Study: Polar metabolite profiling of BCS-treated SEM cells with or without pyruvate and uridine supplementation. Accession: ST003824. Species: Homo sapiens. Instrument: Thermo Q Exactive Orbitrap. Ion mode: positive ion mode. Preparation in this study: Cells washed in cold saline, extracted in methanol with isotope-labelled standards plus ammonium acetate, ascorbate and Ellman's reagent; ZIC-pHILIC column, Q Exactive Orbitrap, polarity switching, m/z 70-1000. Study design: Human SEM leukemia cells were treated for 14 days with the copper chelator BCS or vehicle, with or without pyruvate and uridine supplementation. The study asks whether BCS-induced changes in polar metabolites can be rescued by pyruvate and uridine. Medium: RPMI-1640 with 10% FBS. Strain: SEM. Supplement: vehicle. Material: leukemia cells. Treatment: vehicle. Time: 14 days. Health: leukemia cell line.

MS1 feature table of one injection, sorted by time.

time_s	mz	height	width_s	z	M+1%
743	345.048	1.4e5	18	1	23
743	176.139	1.0e5	18	-	-
743	271.005	7.9e4	12	-	-
743	286.979	6.6e4	9	-	-
743	464.938	6.3e4	23	-	-
743	112.050	5.1e4	9	-	-
743	210.100	4.3e4	24	-	-
743	206.055	3.8e4	21	-	-
744	505.958	3.7e5	18	-	-
744	189.159	3.5e5	15	1	11
744	827.916	2.1e5	23	1	21
744	993.499	1.6e5	35	-	-
744	993.299	1.4e5	34	1	36
744	993.900	1.2e5	14	-	-
744	823.423	6.3e4	23	3	135
744	507.960	6.1e4	20	-	-
744	830.670	5.7e4	8	-	-
744	823.924	5.7e4	20	-	-
744	241.059	4.8e4	20	-	-
744	522.986	4.7e4	12	-	-
744	235.153	3.9e4	445	-	-
746	239.138	3.5e5	136	1	15
746	710.214	2.9e5	35	-	-
746	319.999	1.5e5	21	1	17
746	383.020	6.0e4	18	-	-
746	994.101	6.0e4	34	-	-
746	706.648	5.2e4	20	-	-
746	292.987	4.7e4	12	-	-
747	361.038	7.5e4	15	-	-
747	830.752	6.6e4	40	-	-
747	546.987	6.2e4	18	-	-
747	378.064	4.2e4	15	-	-
747	433.037	3.9e4	14	-	-
749	710.071	3.2e5	51	-	-
749	234.076	1.8e5	23	-	-
749	709.641	1.1e5	35	1	66
749	827.750	9.4e4	28	-	-
749	527.939	7.1e4	18	-	-
749	112.050	6.2e4	14	-	-
749	364.201	4.5e4	9	-	-
749	400.087	4.5e4	12	-	-
749	427.085	4.1e4	17	-	-
751	328.073	5.7e5	11	1	10
751	263.087	1.7e5	11	-	-
751	344.047	1.1e5	11	-	-
751	155.106	8.6e4	466	-	-
752	218.987	5.9e4	12	-	-
752	191.139	4.8e4	17	-	-
754	115.086	3.0e5	17	-	-
755	70.065	6.9e4	18	-	-
755	370.096	4.2e4	11	-	-
755	708.504	3.8e4	82	-	-
757	402.085	7.3e4	14	-	-
757	407.041	5.9e4	12	-	-
758	830.419	4.8e4	36	-	-
760	621.563	8.6e4	8	-	-
760	407.983	7.1e4	26	-	-
763	369.247	1.5e5	20	1	19
763	424.100	1.0e5	11	-	-
763	185.128	5.2e4	51	-	-
763	453.953	4.1e4	32	-	-
764	536.006	4.5e4	23	-	-
764	142.948	3.8e4	86	-	-
766	584.135	5.9e4	22	-	-
771	261.993	5.7e4	17	-	-
772	161.128	5.1e5	20	1	7
772	144.102	2.1e5	19	-	-
772	446.093	4.8e4	14	-	-
781	548.965	5.5e4	17	-	-
783	545.964	2.3e5	22	1	29
783	563.973	9.5e4	23	1	25
783	586.991	8.7e4	17	1	27
783	526.996	7.6e4	14	-	-
783	405.007	7.2e4	12	-	-
783	598.066	6.4e4	12	-	-
783	562.990	4.8e4	17	-	-
784	152.056	6.4e4	53	-	-
784	567.943	5.5e4	23	-	-
786	243.157	4.6e4	15	-	-
788	175.144	4.9e4	23	-	-
788	405.967	4.7e4	12	-	-
789	234.133	1.4e5	478	-	-
791	366.064	5.3e4	16	-	-
792	499.001	3.8e4	29	-	-
795	101.071	2.5e5	65	-	-
795	127.061	1.0e5	147	-	-
797	499.985	4.2e4	19	-	-
803	100.087	5.6e4	53	-	-
805	221.003	5.1e4	83	-	-
806	234.982	4.3e4	9	-	-
816	177.108	4.4e4	14	-	-
816	539.992	4.2e4	26	-	-
817	199.091	9.4e4	12	-	-
817	988.699	8.5e4	25	-	-
817	988.522	5.6e4	19	-	-
819	988.756	5.3e4	15	-	-
819	734.976	4.0e4	20	-	-
819	347.070	3.8e4	12	-	-
820	246.180	2.4e5	15	1	14
820	136.100	1.1e5	15	-	-
820	90.094	1.0e5	17	-	-
820	154.130	8.2e4	14	-	-
820	84.080	5.8e4	20	-	-
820	988.580	5.5e4	26	-	-
820	366.212	3.9e4	15	-	-
822	154.123	2.2e5	19	-	-
822	270.148	8.0e4	20	-	-
823	476.194	2.3e5	9	1	14
823	468.180	7.2e4	11	-	-
823	382.013	6.9e4	14	-	-
823	84.044	6.1e4	15	-	-
823	464.002	4.2e4	12	-	-
825	366.038	3.5e5	15	1	13
825	276.070	2.6e5	11	1	10
825	286.055	2.4e5	11	-	-
825	194.044	1.7e5	9	-	-
825	687.103	1.3e5	9	-	-
825	258.060	1.2e5	11	-	-
825	212.055	1.1e5	11	-	-
825	555.142	1.1e5	9	-	-
825	380.128	1.0e5	9	-	-
825	385.071	9.3e4	14	-	-
825	401.047	7.2e4	12	-	-
825	407.052	5.8e4	14	-	-
825	240.050	5.2e4	8	-	-
825	681.090	5.1e4	9	-	-
825	139.111	4.2e4	285	-	-
825	400.052	4.0e4	8	-	-
825	660.169	4.0e4	6	-	-
826	388.020	8.0e4	17	-	-
826	536.007	6.0e4	20	-	-
826	422.034	4.3e4	11	-	-
828	423.029	4.3e4	12	-	-
831	714.971	3.7e4	39	-	-
837	714.636	1.2e5	26	-	-
837	779.783	9.3e4	22	-	-
837	779.328	6.1e4	17	-	-
839	100.112	1.0e5	436	-	-
840	857.560	4.6e4	26	-	-
840	857.660	4.3e4	19	-	-
842	70.065	1.4e5	8	-	-
843	714.720	1.5e5	17	-	-
843	779.601	8.8e4	9	-	-
843	779.420	8.0e4	25	-	-
843	779.693	7.8e4	12	-	-
843	857.460	7.2e4	11	-	-
845	175.110	2.8e5	8	-	-
845	185.118	1.3e5	11	-	-
845	175.107	7.8e4	15	-	-
845	993.900	4.7e4	51	-	-
846	158.092	3.6e5	22	-	-
846	70.065	2.2e5	15	-	-
846	714.804	1.4e5	11	-	-
846	175.129	9.9e4	20	-	-
846	857.359	7.6e4	11	-	-
846	175.105	6.8e4	17	-	-
846	714.887	6.3e4	36	-	-
846	213.074	5.4e4	17	-	-
846	779.237	4.5e4	15	-	-
848	176.116	5.7e5	22	1	6
848	175.125	1.6e5	22	-	-
848	116.070	1.5e5	25	-	-
848	175.182	6.7e4	9	-	-
848	238.114	6.2e4	20	-	-
848	366.064	6.0e4	15	-	-
848	349.229	4.2e4	8	-	-
848	175.097	3.9e4	18	-	-
848	381.218	3.9e4	11	-	-
850	197.100	4.8e5	20	1	7
850	130.097	2.5e5	22	-	-
850	219.082	1.7e5	18	-	-
850	185.060	4.8e4	22	-	-
850	359.237	4.5e4	8	-	-
850	212.212	4.1e4	454	-	-
851	175.111	2.7e5	20	-	-
851	184.130	2.5e5	20	-	-
851	207.109	2.1e5	20	-	-
851	218.186	1.7e5	45	-	-
851	185.120	1.2e5	12	-	-
851	138.105	1.2e5	20	-	-
851	185.135	1.1e5	20	-	-
851	167.103	1.0e5	20	-	-
851	205.085	1.0e5	456	-	-
851	75.075	8.7e4	20	-	-
851	185.134	7.9e4	18	-	-
851	253.096	7.9e4	22	-	-
851	229.090	7.8e4	18	-	-
851	179.090	6.7e4	20	-	-
851	218.110	6.4e4	465	-	-
851	714.470	6.3e4	28	-	-
851	175.131	5.9e4	20	-	-
851	371.210	5.5e4	9	-	-
851	386.204	4.8e4	15	-	-
851	122.084	4.5e4	20	-	-
851	219.108	4.4e4	15	-	-
851	235.056	4.4e4	17	-	-
851	252.997	3.9e4	361	-	-
853	175.179	1.1e5	22	-	-
853	714.553	1.1e5	25	-	-
853	558.983	9.6e4	15	-	-
